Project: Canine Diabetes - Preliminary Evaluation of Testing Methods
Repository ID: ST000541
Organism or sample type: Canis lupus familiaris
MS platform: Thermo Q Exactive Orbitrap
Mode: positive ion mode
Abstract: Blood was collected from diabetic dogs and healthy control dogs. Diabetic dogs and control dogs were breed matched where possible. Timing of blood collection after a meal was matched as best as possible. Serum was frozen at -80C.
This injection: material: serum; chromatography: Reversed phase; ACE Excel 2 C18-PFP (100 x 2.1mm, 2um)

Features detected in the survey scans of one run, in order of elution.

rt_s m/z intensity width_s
478 337.0883 2.2e5 2
478 476.3056 7.7e5 2
478 176.0372 2.7e5 2
478 263.1019 2.1e5 2
478 224.0403 2.0e5 2
479 79.0178 4.5e5 2
479 377.1445 2.7e5 2
479 99.0138 3.1e5 61
480 89.5067 1.2e6 6
480 82.0221 5.4e5 2
480 136.1118 2.0e5 2
481 155.1175 4.3e5 2
481 222.1483 3.2e5 2
481 79.0178 4.4e5 3
481 267.1196 2.5e5 2
481 275.1051 1.9e5 2
482 278.1378 5.0e5 2
482 102.0611 2.7e5 11
482 197.0781 1.9e5 3
482 168.0728 6.9e5 2
482 293.1900 3.3e5 4
482 156.5649 2.6e5 2
482 83.5169 2.3e5 3
482 132.1017 9.0e5 2
482 148.0614 2.7e5 2
482 86.0963 2.4e5 2
482 196.0941 1.8e5 2
483 89.5067 1.1e6 1
483 149.0231 2.5e5 12
484 79.0178 3.6e5 2
484 254.1742 3.4e5 2
484 89.5066 1.3e6 2
484 95.0437 2.1e5 7
485 278.1571 8.7e5 2
485 269.1355 1.8e5 3
485 199.9871 6.4e5 295
485 192.1047 2.7e5 2
485 245.1853 2.2e5 2
485 222.1117 1.8e5 2
485 160.0965 9.2e5 2
485 140.5517 4.5e5 2
485 79.0178 4.3e5 1
485 149.5571 1.8e5 2
485 520.3321 4.2e5 2
485 114.0912 3.6e5 3
485 161.0650 2.5e5 2
486 236.1307 2.9e5 2
486 146.0929 4.1e5 2
486 249.4934 3.1e5 25
486 316.2109 2.9e5 2
486 372.2580 1.8e5 3
486 229.0998 3.6e5 2
486 171.0911 2.7e5 2
486 185.1280 1.8e5 3
486 89.5066 1.2e6 3
486 79.0178 4.2e5 5
486 88.0756 2.3e5 25
487 329.1560 2.9e5 2
487 102.0627 1.8e5 3
487 82.0221 5.3e5 2
487 83.5168 2.0e5 2
488 221.1140 1.8e5 2
488 278.1128 2.8e5 9
488 83.5168 2.0e5 1
489 166.0859 3.1e5 3
489 89.5066 1.2e6 2
489 249.2426 4.5e5 25
489 169.0855 2.5e5 5
489 749.3816 2.8e5 2
489 263.1140 2.4e5 2
490 83.5168 2.2e5 1
491 89.5066 1.2e6 2
491 747.8567 4.3e5 2
491 383.9179 2.0e5 2
491 248.2213 4.0e5 2
491 280.1899 5.7e5 2
491 267.1195 2.9e5 2
492 564.3579 2.7e5 2
492 89.5066 1.2e6 2
492 82.0221 5.2e5 2
492 83.5168 2.0e5 3
492 236.1308 3.6e5 2
493 295.1501 2.4e5 2
493 79.0178 4.2e5 4
493 188.1277 5.9e5 2
493 170.1172 5.7e5 2
493 155.5457 4.9e5 2
493 139.5709 3.9e5 2
493 83.5168 1.9e5 1
494 196.0939 1.4e6 2
494 213.5987 1.1e6 2
494 148.0614 1.0e6 2
494 253.0851 7.0e5 2
494 210.1095 5.9e5 1
494 193.0855 4.6e5 1
494 127.0463 3.8e5 2
494 136.0517 3.6e5 2
494 145.0570 2.4e5 2
494 294.1117 2.4e5 2
494 385.1634 2.2e5 1
494 218.0757 1.9e5 2
494 202.0905 1.8e5 1
494 84.0637 4.4e5 4
494 246.1457 3.5e5 2
494 254.1742 1.1e6 2
495 79.0178 4.5e5 2
495 82.0221 5.0e5 2
495 89.5066 1.2e6 2
495 95.0437 2.2e5 5
496 89.5066 1.2e6 2
496 83.5168 2.1e5 4
496 137.0307 4.8e5 2
496 229.0998 9.3e5 2
496 146.0359 2.7e5 2
496 178.0570 1.8e5 2
496 79.0178 4.0e5 5
496 102.0079 2.1e5 3
498 89.5066 1.2e6 3
498 342.2475 2.7e5 3
498 95.0437 1.9e5 4
498 334.1387 2.4e5 2
499 204.0874 2.5e5 2
499 83.5168 2.0e5 2
499 82.0221 5.7e5 11
499 192.1013 2.6e5 2
500 271.1144 4.0e5 2
500 95.0438 2.4e5 1
501 137.1322 1.8e5 4
502 234.1310 4.2e5 2
502 83.5168 2.4e5 3
502 180.0803 4.2e5 3
502 209.1143 3.4e5 4
502 169.1219 1.8e5 7
503 89.5066 1.2e6 2
503 172.1328 4.7e5 12
504 295.1144 3.9e5 3
504 89.5066 1.2e6 3
504 194.1148 8.0e5 12
504 273.1664 3.4e5 5
504 205.0966 3.3e5 3
504 263.0841 3.2e5 2
505 251.1846 2.7e5 5
505 83.5168 2.1e5 2
505 169.0756 2.4e5 2
505 90.5068 2.1e5 13
505 79.0178 3.4e5 3
505 91.0242 3.0e5 141
505 386.2738 2.4e5 5
505 271.1145 4.6e5 2
506 197.0803 3.6e5 2
506 83.5168 2.1e5 1
507 130.0496 4.7e5 2
507 79.0178 3.5e5 2
507 147.0471 3.5e5 2
507 118.0682 2.6e5 2
507 160.0787 1.8e5 2
507 164.0736 4.7e5 2
507 152.0376 3.1e5 2
507 143.0323 2.7e5 2
507 88.0756 2.3e5 25
507 232.1900 1.9e5 2
507 82.0221 5.7e5 4
508 357.2344 1.9e5 2
508 79.0178 3.4e5 2
508 89.5066 1.2e6 2
508 83.5168 2.0e5 2
509 188.1276 2.3e5 2
509 207.1586 2.8e5 8
509 229.1405 2.4e5 8
510 459.2554 1.9e5 2
510 150.0226 6.1e5 2
510 138.0127 1.4e6 2
510 129.0075 8.1e5 2
510 116.0341 7.0e5 2
510 132.0290 6.2e5 2
510 88.0393 5.7e5 2
510 160.0237 5.0e5 2
510 127.5259 4.9e5 2
510 170.0338 3.7e5 2
510 213.0177 3.1e5 2
510 256.0784 2.5e5 2
510 318.0486 1.9e5 2
511 197.0077 4.5e5 1
511 228.9901 1.9e5 2
511 141.5319 1.8e5 2
511 313.0698 2.8e5 2
511 283.1145 3.5e5 2
511 262.1465 1.9e5 2
511 83.5168 2.1e5 2
512 82.0221 5.5e5 3
512 111.0802 1.1e6 3
513 236.1638 1.9e5 2
513 89.5067 1.2e6 3
513 95.0438 2.3e5 7
513 83.5169 2.2e5 2
513 82.0220 5.7e5 1
513 141.0907 5.0e5 3
513 175.0961 2.9e5 2
513 168.5648 2.1e5 2
513 148.0516 1.2e6 2
513 157.0857 5.3e5 3
513 79.0178 3.3e5 3
514 90.5067 1.9e5 2
514 82.0220 5.9e5 1
515 83.5168 2.1e5 2
515 263.1052 2.7e5 2
516 251.1019 6.9e5 2
516 82.0221 5.7e5 2
516 83.5168 2.2e5 1
516 89.5067 1.3e6 5
517 138.0547 5.2e5 3
517 120.0442 4.0e5 3
517 102.0062 2.9e5 27
517 82.0220 5.7e5 2
517 218.1204 3.6e5 2
517 79.0178 3.3e5 2
518 258.2056 2.8e5 2
518 82.0220 6.0e5 1
518 263.0842 2.9e5 2
518 83.5168 2.4e5 2
518 363.2368 2.4e5 2
518 90.5067 1.9e5 3
519 271.1145 4.4e5 2
519 79.0178 3.0e5 2
519 155.0593 2.0e5 2
519 82.0221 5.4e5 2
519 221.1143 3.6e5 2
519 194.0807 2.6e5 2
520 181.1219 2.5e5 3
521 95.0438 2.4e5 12
521 139.0516 1.1e6 2
521 164.5582 3.2e5 2
521 329.1561 2.5e5 2
521 154.9899 4.8e5 268
521 79.0178 3.6e5 2
521 283.1146 1.8e5 2
521 89.5067 1.3e6 3
522 88.0756 2.3e5 17
522 82.0221 5.9e5 3
522 221.6087 3.3e5 2
522 83.5169 2.2e5 2
523 363.2367 6.8e5 3
523 241.1040 3.3e5 2
524 79.0178 3.0e5 2
524 169.0855 2.7e5 3
524 90.5067 2.0e5 6
525 83.5168 2.3e5 2
525 82.0221 5.6e5 2
525 188.1276 2.5e5 2
525 79.0178 3.1e5 1
525 171.1011 2.8e5 3
525 400.2896 2.7e5 7
526 89.5066 1.2e6 3
526 89.0597 4.4e5 2
526 208.1901 3.5e5 3
526 121.5566 2.4e5 3
526 142.1224 2.1e5 3
526 142.0698 1.0e6 3
526 82.0220 5.8e5 1
526 144.0385 4.0e5 2
526 164.5517 3.9e5 2
526 130.5619 2.9e5 3
526 166.0859 2.8e5 2
526 120.0806 2.0e5 2
527 102.5322 6.7e5 292
527 79.0178 3.3e5 3
528 82.5371 4.3e5 12
528 102.0060 2.8e5 7
528 90.5066 1.9e5 2
529 83.5168 2.4e5 4
529 329.1561 3.0e5 2
530 79.0178 2.9e5 5
530 89.5066 1.3e6 3
530 90.5067 2.0e5 6
531 82.0221 6.4e5 4
531 83.5169 2.3e5 5
531 251.1248 1.9e5 4
531 444.3157 1.9e5 7
532 179.0633 4.4e5 3
532 233.0914 3.7e5 2
533 245.1376 2.9e5 2
533 171.5645 1.8e5 2
533 82.0221 5.9e5 2
534 218.1204 2.9e5 2
534 95.0438 2.4e5 9
534 89.5066 1.3e6 1
534 217.1065 7.1e5 3
534 169.0568 1.8e5 2
535 79.0178 3.1e5 2
535 234.1330 2.5e5 2
535 271.1145 4.8e5 2
536 89.5067 1.3e6 3
536 363.2368 2.1e5 2
536 79.0178 2.7e5 2
536 253.1768 2.1e5 2
536 90.5068 2.1e5 6
536 88.0757 2.4e5 27
537 82.0221 6.2e5 4
537 331.2082 2.5e5 5
537 83.5169 2.2e5 2
537 285.1302 2.1e5 3
537 309.2263 2.6e5 4
538 153.0543 3.9e5 4
538 89.5067 1.3e6 2
538 260.1850 7.4e5 2
538 129.1272 2.2e5 5
538 83.5168 2.2e5 2
539 79.0178 3.2e5 3
540 89.5067 1.4e6 1
540 139.0176 8.2e5 276
540 82.0221 6.3e5 5
540 102.0071 3.3e5 12
540 363.2367 2.5e5 4
540 95.0438 2.5e5 1
540 345.2263 3.1e5 2
541 207.1586 5.6e5 2
541 229.1406 3.2e5 2
541 224.1850 2.9e5 2
542 89.5067 1.4e6 3
542 83.5169 2.0e5 3
542 297.1588 4.7e5 2
542 82.5371 4.2e5 7
542 79.0178 2.9e5 3
542 304.1568 3.2e5 2
542 329.1562 2.4e5 2
543 221.6086 3.7e5 5
543 82.0221 5.8e5 2
544 202.1222 1.2e6 3
546 79.0178 2.9e5 5
546 95.0438 2.6e5 7
546 89.5067 1.3e6 3
546 82.0221 5.9e5 3
547 304.1570 2.4e5 2
547 83.5169 2.2e5 2
548 329.1561 2.4e5 3
549 89.5066 1.3e6 2
549 95.0438 2.7e5 4
549 83.5169 2.4e5 2
549 168.0157 3.5e5 222
550 82.5371 4.4e5 6
550 79.0178 2.8e5 2
550 177.1270 2.6e5 3
551 83.5169 2.4e5 4
551 99.0137 2.4e5 1
551 247.1070 1.1e6 2
552 202.1433 9.3e5 2
552 102.0609 3.3e5 34
552 90.5068 2.3e5 16
552 111.5367 4.6e5 226
552 82.0221 6.2e5 4
553 171.1012 6.1e5 2
553 189.1118 3.7e5 2
553 175.5727 3.7e5 2
553 82.5371 3.4e5 1
554 206.0807 8.8e5 2
554 82.0221 5.6e5 1
554 163.5439 4.3e5 2
554 502.3577 1.8e5 6
554 99.0138 2.7e5 10
554 79.0178 2.6e5 4
555 102.0065 3.1e5 7
555 89.5067 1.3e6 2
555 188.1277 4.2e5 2
555 82.5371 3.7e5 4
555 83.5169 2.3e5 1
555 82.0221 6.4e5 3
557 306.1726 1.8e5 2
557 89.5067 1.3e6 2
557 155.1063 1.9e5 3
557 279.1196 2.9e5 3
558 83.5169 2.2e5 2
558 95.0438 2.5e5 6
558 70.0125 9.8e5 40
558 79.0178 2.6e5 2
559 183.0777 1.2e6 2
559 90.5068 2.3e5 3
559 82.5371 3.9e5 10
560 89.5066 1.3e6 2
560 109.0416 2.6e5 127
560 73.0647 2.0e5 4
560 208.1538 8.7e5 3
560 131.1065 5.0e5 4
561 101.0599 1.2e6 3
561 83.5169 2.3e5 3
561 236.1849 2.2e5 3
561 220.0997 6.5e5 2
561 84.0637 2.8e5 45
561 156.0672 2.7e5 3
561 159.0649 2.5e5 2
561 90.5067 2.5e5 3
561 170.5539 1.8e5 2
561 170.0464 4.5e5 2
561 149.5332 2.7e5 2
561 89.5066 1.4e6 3
561 203.1095 3.8e5 2
561 83.5168 2.3e5 2
562 79.0177 2.5e5 1
563 251.1611 2.3e5 2
563 251.1248 2.0e5 2
564 82.0221 6.4e5 7
